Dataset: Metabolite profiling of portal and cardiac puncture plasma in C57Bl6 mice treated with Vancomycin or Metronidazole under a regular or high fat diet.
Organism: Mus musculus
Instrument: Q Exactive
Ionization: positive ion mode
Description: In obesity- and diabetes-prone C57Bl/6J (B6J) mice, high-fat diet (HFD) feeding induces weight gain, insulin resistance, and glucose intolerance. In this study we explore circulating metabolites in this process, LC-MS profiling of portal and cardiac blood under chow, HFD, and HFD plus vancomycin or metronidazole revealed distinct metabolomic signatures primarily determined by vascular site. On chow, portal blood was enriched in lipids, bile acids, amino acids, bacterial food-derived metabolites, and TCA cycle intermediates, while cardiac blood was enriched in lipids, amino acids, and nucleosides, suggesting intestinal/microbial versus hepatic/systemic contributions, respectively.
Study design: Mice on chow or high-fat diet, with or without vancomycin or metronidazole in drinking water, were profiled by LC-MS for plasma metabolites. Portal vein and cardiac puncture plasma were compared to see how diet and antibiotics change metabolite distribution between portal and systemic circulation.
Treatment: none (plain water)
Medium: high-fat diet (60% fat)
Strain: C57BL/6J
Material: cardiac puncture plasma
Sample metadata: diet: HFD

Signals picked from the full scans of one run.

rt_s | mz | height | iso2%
108 | 405.209 | 4.7e5 | -
108 | 375.152 | 4.4e5 | -
108 | 221.116 | 4.1e5 | -
108 | 508.308 | 3.6e5 | -
108 | 249.147 | 3.5e5 | -
108 | 395.165 | 3.4e5 | -
108 | 640.619 | 2.6e5 | -
108 | 399.247 | 1.8e6 | -
108 | 269.126 | 9.8e5 | -
108 | 256.153 | 7.3e5 | -
108 | 237.110 | 5.7e5 | -
108 | 313.139 | 5.7e5 | -
108 | 254.137 | 5.3e5 | -
108 | 524.501 | 4.0e5 | -
108 | 179.106 | 3.7e5 | -
108 | 207.137 | 3.4e5 | -
108 | 83.060 | 3.1e5 | -
108 | 181.121 | 3.1e5 | -
108 | 399.211 | 2.9e5 | -
108 | 336.199 | 2.8e5 | -
108 | 640.587 | 2.2e5 | -
108 | 387.199 | 2.1e6 | -
108 | 218.137 | 9.5e5 | -
108 | 453.164 | 6.2e5 | -
108 | 107.085 | 5.9e5 | -
108 | 132.044 | 5.6e5 | -
108 | 143.106 | 4.4e5 | -
108 | 146.059 | 3.8e5 | -
108 | 293.172 | 3.6e5 | -
108 | 491.282 | 3.1e5 | -
108 | 611.244 | 2.9e5 | -
108 | 540.532 | 2.9e5 | -
108 | 83.616 | 2.6e5 | -
108 | 139.987 | 2.5e5 | -
108 | 254.145 | 2.3e5 | -
109 | 422.235 | 2.0e6 | -
109 | 131.533 | 1.5e6 | -
109 | 157.085 | 1.2e6 | -
109 | 223.131 | 1.2e6 | -
109 | 295.115 | 1.1e6 | -
109 | 397.198 | 1.0e6 | -
109 | 227.163 | 8.3e5 | -
109 | 222.057 | 8.1e5 | -
109 | 109.101 | 7.5e5 | -
109 | 267.157 | 7.2e5 | -
109 | 427.191 | 6.9e5 | -
109 | 163.074 | 5.3e5 | -
109 | 322.183 | 4.6e5 | -
109 | 262.199 | 3.7e5 | -
109 | 112.017 | 3.7e5 | -
109 | 151.074 | 3.6e5 | -
109 | 263.126 | 2.9e5 | -
109 | 392.297 | 2.7e5 | -
109 | 437.190 | 2.7e6 | -
109 | 460.266 | 2.4e6 | -
109 | 283.150 | 1.0e6 | -
109 | 225.147 | 8.3e5 | -
109 | 369.222 | 7.7e5 | -
109 | 245.173 | 1.7e6 | -
109 | 278.194 | 1.2e6 | -
109 | 260.184 | 5.6e5 | -
109 | 103.800 | 2.4e5 | -
110 | 285.092 | 8.6e5 | -
110 | 214.151 | 6.8e5 | -
110 | 270.168 | 5.1e5 | -
110 | 132.530 | 4.6e5 | -
110 | 413.175 | 3.6e5 | -
110 | 218.116 | 3.1e5 | -
110 | 173.131 | 2.8e5 | -
110 | 73.544 | 2.6e5 | -
110 | 254.210 | 2.6e5 | -
110 | 90.014 | 2.5e5 | -
110 | 331.236 | 2.4e5 | -
110 | 244.189 | 2.5e6 | -
110 | 175.095 | 5.0e5 | -
110 | 209.176 | 3.5e5 | -
110 | 191.142 | 3.3e5 | -
110 | 209.152 | 8.2e5 | -
110 | 462.275 | 8.2e5 | -
110 | 425.250 | 4.8e5 | -
110 | 83.084 | 3.5e5 | -
110 | 144.981 | 2.7e5 | -
110 | 302.194 | 2.7e5 | -
110 | 408.487 | 2.3e5 | -
110 | 373.183 | 1.3e6 | -
110 | 408.220 | 1.2e6 | -
110 | 198.184 | 9.4e5 | -
110 | 286.163 | 8.9e5 | -
110 | 208.168 | 6.7e5 | -
110 | 288.178 | 6.2e5 | -
110 | 480.277 | 4.6e5 | -
110 | 547.344 | 3.4e5 | -
110 | 211.168 | 2.3e5 | -
110 | 240.129 | 2.2e5 | -
111 | 313.198 | 1.9e6 | -
111 | 529.334 | 7.6e5 | -
111 | 78.802 | 7.6e5 | -
111 | 193.121 | 5.1e5 | -
111 | 394.223 | 4.0e5 | -
111 | 404.216 | 3.9e5 | -
